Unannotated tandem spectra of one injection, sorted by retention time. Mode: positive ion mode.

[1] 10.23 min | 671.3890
strong (>30%): 671.381
medium (5-30%): 135.042 197.076 237.107 261.153
weak (<5%): 201.123 212.202

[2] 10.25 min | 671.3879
strong (>30%): 671.381
medium (5-30%): 237.108 321.318 338.342
weak (<5%): 190.902 193.089 198.086 221.152 225.042 339.175

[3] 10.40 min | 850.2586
strong (>30%): 355.072 356.071 371.101 372.103 373.096 429.089
medium (5-30%): 223.063 281.053 282.050 297.082 299.063 300.062 341.027 357.071 358.066 359.030 430.088 431.088 445.116 446.122 447.121 503.113

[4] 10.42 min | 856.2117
strong (>30%): 355.073 356.074 357.069 856.204
medium (5-30%): 223.062 297.082 299.068 300.059 301.059 358.070 359.032 360.026 361.032 362.024 371.100 372.103 373.098 374.100 429.087 430.090 431.086 447.118

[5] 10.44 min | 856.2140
strong (>30%): 357.067 856.208
medium (5-30%): 223.067 299.064 300.064 355.071 356.072 358.069 359.027 360.025 361.024 371.098 372.100 373.098 374.099 429.086 430.094 431.088 432.090 447.119
weak (<5%): 281.049 341.013

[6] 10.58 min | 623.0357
strong (>30%): 477.988 540.007 623.032
medium (5-30%): 269.938 413.981 415.976 455.991 475.992 558.022 559.019
weak (<5%): 289.944 353.953 393.981 541.012

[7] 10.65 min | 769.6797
strong (>30%): 769.675
medium (5-30%): 80.950 179.006 184.890 194.996 210.989 213.008 214.004 215.001 229.002 263.098 445.303 767.347
weak (<5%): 449.297 610.959

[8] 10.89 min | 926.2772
strong (>30%): 299.062 355.071 356.072 371.102 372.101 429.090 445.118
medium (5-30%): 223.066 239.095 281.052 285.007 297.085 341.020 357.065 359.029 373.099 374.100 415.038 430.093 431.091 446.122 503.106

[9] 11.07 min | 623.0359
strong (>30%): 540.009 623.031
medium (5-30%): 158.971 351.183 353.952 384.993 393.971 415.974 416.949 455.991 475.993 477.985 541.004 558.018 619.432 621.429
weak (<5%): 216.927

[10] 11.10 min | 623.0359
strong (>30%): 477.987 540.008 623.031
medium (5-30%): 80.946 123.041 293.132 324.151 351.175 375.217 393.972 415.970 416.972 455.986 478.992 541.010 558.024 620.350

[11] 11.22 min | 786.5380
strong (>30%): 122.097 124.087 551.328 607.390 663.452
medium (5-30%): 80.949 123.099 125.086 379.090 439.205 495.269 496.266 513.254 552.339 608.401 664.456
weak (<5%): 471.813 530.394 591.373 775.050

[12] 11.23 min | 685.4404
strong (>30%): 685.437

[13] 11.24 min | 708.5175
strong (>30%): 495.268 551.330 607.392 608.395 663.455
medium (5-30%): 496.267 552.326 664.460 665.451
weak (<5%): 216.925 217.045 223.108 273.087 327.096 395.223 439.205 481.227 553.338 581.256 609.402 705.557 708.525

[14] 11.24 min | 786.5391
strong (>30%): 122.096 124.087 607.391 663.456
medium (5-30%): 551.330 552.338 608.395 609.390 664.454
weak (<5%): 123.095 125.085 495.270 496.275 608.453 665.456

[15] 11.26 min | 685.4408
strong (>30%): 685.437

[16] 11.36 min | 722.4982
strong (>30%): 685.437 686.443
medium (5-30%): 551.331 607.399 608.395 663.455
weak (<5%): 158.964 226.950 323.142 333.285 495.260 496.273 552.342 687.440 703.456

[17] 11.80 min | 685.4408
strong (>30%): 685.437
weak (<5%): 158.967 309.129

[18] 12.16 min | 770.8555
strong (>30%): 226.952 362.926
medium (5-30%): 90.977 158.965 291.904 294.939 430.913 498.902
weak (<5%): 200.953 227.956 359.890 363.926 431.919 432.920 566.889

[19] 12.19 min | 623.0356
strong (>30%): 540.007 623.031
medium (5-30%): 125.992 289.941 290.929 331.955 393.970 415.975 455.985 457.982 475.991 477.989 541.013 558.018
weak (<5%): 329.953 333.954 351.965 413.980 494.002 559.011

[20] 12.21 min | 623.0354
strong (>30%): 477.988 540.008 623.032
medium (5-30%): 331.954 351.960 393.972 413.975 415.974 455.988 475.992 541.013 558.016 602.026
weak (<5%): 559.024

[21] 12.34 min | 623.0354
strong (>30%): 540.006 623.031
medium (5-30%): 393.971 413.978 415.970 455.989 475.994 477.991 541.008 558.016
weak (<5%): 289.942 331.952 351.962 457.982 559.021

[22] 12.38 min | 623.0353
strong (>30%): 540.007 623.032
medium (5-30%): 331.953 393.972 413.979 415.973 455.988 475.992 477.990 541.010 558.018
weak (<5%): 333.947 351.960 457.988 478.990

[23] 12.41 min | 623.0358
strong (>30%): 540.005 623.031
medium (5-30%): 331.952 351.960 393.971 413.977 415.975 455.988 457.983 475.993 477.991 541.007 558.017
weak (<5%): 125.992 289.944 353.957 478.990 559.020

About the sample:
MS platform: maXis
Run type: blank
Dataset: IBD Severity Part 2 Human Samples
Tags: Human, IBD, Fecal, Serum
